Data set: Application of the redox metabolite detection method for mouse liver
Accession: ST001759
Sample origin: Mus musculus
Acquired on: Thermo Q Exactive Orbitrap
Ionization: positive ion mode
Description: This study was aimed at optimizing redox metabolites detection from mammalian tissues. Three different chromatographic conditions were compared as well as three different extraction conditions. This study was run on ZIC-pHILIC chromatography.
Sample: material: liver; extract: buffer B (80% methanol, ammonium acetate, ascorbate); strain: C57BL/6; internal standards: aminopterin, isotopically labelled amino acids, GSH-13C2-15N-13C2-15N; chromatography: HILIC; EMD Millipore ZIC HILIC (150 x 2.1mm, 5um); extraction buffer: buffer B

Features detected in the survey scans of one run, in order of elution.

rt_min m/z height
9.52 408.050 6.3e4
9.52 173.092 4.6e4
9.52 198.089 3.6e4
9.52 70.794 2.9e4
9.52 252.159 2.5e4
9.52 118.068 2.2e4
9.55 308.115 1.5e5
9.55 308.239 7.8e4
9.55 76.020 7.6e4
9.55 384.115 6.6e4
9.55 206.067 3.8e4
9.55 251.047 3.6e4
9.55 180.159 3.0e4
9.55 278.268 2.4e4
9.55 164.136 2.3e4
9.57 675.103 1.2e5
9.57 330.052 8.9e4
9.57 116.016 5.0e4
9.57 336.311 3.2e4
9.57 317.149 2.4e4
9.57 91.054 2.1e4
9.57 82.517 1.9e4
9.60 347.101 9.9e4
9.60 368.029 9.0e4
9.60 541.161 7.3e4
9.60 682.122 5.1e4
9.60 697.086 4.8e4
9.60 201.087 4.6e4
9.60 208.191 4.0e4
9.60 181.044 3.9e4
9.60 117.102 3.7e4
9.60 168.123 3.3e4
9.60 181.122 2.8e4
9.60 471.104 2.7e4
9.62 168.044 1.1e5
9.62 87.044 7.9e4
9.62 227.114 6.8e4
9.62 493.091 6.2e4
9.62 175.071 5.5e4
9.62 458.030 5.4e4
9.62 703.100 3.9e4
9.62 125.038 3.0e4
9.65 364.121 1.0e5
9.65 86.060 8.8e4
9.65 408.272 4.8e4
9.65 464.048 4.8e4
9.65 148.025 3.7e4
9.65 185.092 3.6e4
9.65 244.190 3.2e4
9.65 480.012 2.9e4
9.65 164.128 2.9e4
9.65 198.112 2.8e4
9.65 557.247 2.6e4
9.67 156.964 1.1e5
9.67 227.034 6.1e4
9.67 170.042 4.7e4
9.67 515.073 4.5e4
9.67 178.946 4.4e4
9.67 161.128 3.5e4
9.67 287.221 3.3e4
9.67 110.057 3.2e4
9.67 433.167 2.9e4
9.67 400.305 2.8e4
9.67 186.160 2.6e4
9.67 143.107 2.2e4
9.70 513.139 1.1e5
9.70 205.053 6.6e4
9.70 150.014 5.7e4
9.70 148.056 5.6e4
9.70 148.054 5.0e4
9.70 249.015 4.8e4
9.70 288.105 4.1e4
9.70 331.111 4.0e4
9.70 155.118 3.8e4
9.70 535.121 3.7e4
9.70 520.435 3.5e4
9.70 305.268 3.3e4
9.70 196.039 3.2e4
9.70 612.181 3.1e4
9.70 358.980 3.1e4
9.70 266.123 2.7e4
9.70 491.157 2.5e4
9.70 145.061 2.2e4
9.72 128.953 1.1e5
9.72 214.006 7.8e4
9.72 470.144 7.3e4
9.72 116.107 6.9e4
9.72 562.095 5.5e4
9.72 150.027 4.1e4
9.72 372.065 4.1e4
9.72 182.165 3.9e4
9.72 145.170 3.4e4
9.72 400.253 3.0e4
9.72 96.044 2.8e4
9.72 366.108 2.1e4
9.75 425.044 1.4e5
9.75 249.108 1.3e5
9.75 260.027 7.3e4
9.75 604.043 6.1e4
9.75 214.059 5.6e4
9.75 375.090 5.4e4
9.75 198.053 4.2e4
9.75 264.107 4.1e4
9.75 399.171 4.0e4
9.75 162.113 4.0e4
9.75 117.139 3.7e4
9.75 285.119 3.6e4
9.75 145.050 3.2e4
9.75 198.037 3.2e4
9.75 170.129 3.0e4
9.75 144.927 2.9e4
9.75 160.181 2.9e4
9.75 180.062 2.8e4
9.75 157.170 2.6e4
9.75 298.347 2.4e4
9.77 284.032 7.6e4
9.77 178.009 6.0e4
9.77 172.072 4.5e4
9.77 405.145 3.6e4
9.77 115.075 3.5e4
9.77 421.111 3.2e4
9.77 246.097 3.1e4
9.77 159.138 2.6e4
9.80 228.037 1.3e5
9.80 389.121 1.0e5
9.80 88.039 6.9e4
9.80 281.057 6.4e4
9.80 176.055 5.9e4
9.80 743.143 5.4e4
9.80 242.063 4.4e4
9.80 159.149 3.4e4
9.80 147.169 3.2e4
9.80 183.102 2.8e4
9.82 202.071 7.0e4
9.82 765.125 4.6e4
9.82 86.096 4.3e4
9.82 184.102 3.4e4
9.82 104.107 2.8e4
9.82 100.024 2.6e4
9.82 405.300 2.6e4
9.85 184.060 8.4e4
9.85 238.967 8.1e4
9.85 395.160 6.7e4
9.85 394.033 6.2e4
9.85 386.054 6.0e4
9.85 427.106 5.4e4
9.85 246.156 5.3e4
9.85 531.136 5.1e4
9.85 158.045 4.6e4
9.85 472.339 4.6e4
9.85 257.999 4.4e4
9.85 351.040 4.3e4
9.85 157.133 3.8e4
9.85 130.061 3.6e4
9.85 177.091 3.5e4
9.85 122.060 2.6e4
9.87 572.065 8.9e4
9.87 340.028 8.3e4
9.87 263.049 7.9e4
9.87 754.072 5.5e4
9.87 199.017 5.1e4
9.87 594.045 4.6e4
9.87 566.047 4.2e4
9.87 141.139 4.0e4
9.87 270.097 3.9e4
9.87 340.267 3.5e4
9.87 431.384 3.1e4
9.87 332.999 2.8e4
9.87 477.398 2.7e4
9.87 194.175 2.7e4
9.87 109.101 2.5e4
9.87 518.432 2.5e4
9.87 336.310 2.5e4
9.87 556.441 2.4e4
9.87 247.226 2.0e4
9.90 272.980 1.6e5
9.90 184.085 1.2e5
9.90 251.994 1.1e5
9.90 306.058 1.0e5
9.90 356.087 7.2e4
9.90 184.087 7.2e4
9.90 232.958 7.1e4
9.90 184.057 6.6e4
9.90 345.105 5.7e4
9.90 404.961 5.5e4
9.90 324.045 5.4e4
9.90 364.072 5.4e4
9.90 273.976 5.0e4
9.90 580.322 4.4e4
9.90 488.300 4.1e4
9.90 539.017 4.1e4
9.90 209.154 3.8e4
9.90 116.034 3.5e4
9.90 151.112 3.1e4
9.90 512.415 3.0e4
9.90 141.066 2.9e4
9.90 230.140 2.8e4
9.92 113.107 1.5e5
9.92 302.063 1.1e5
9.92 554.994 9.6e4
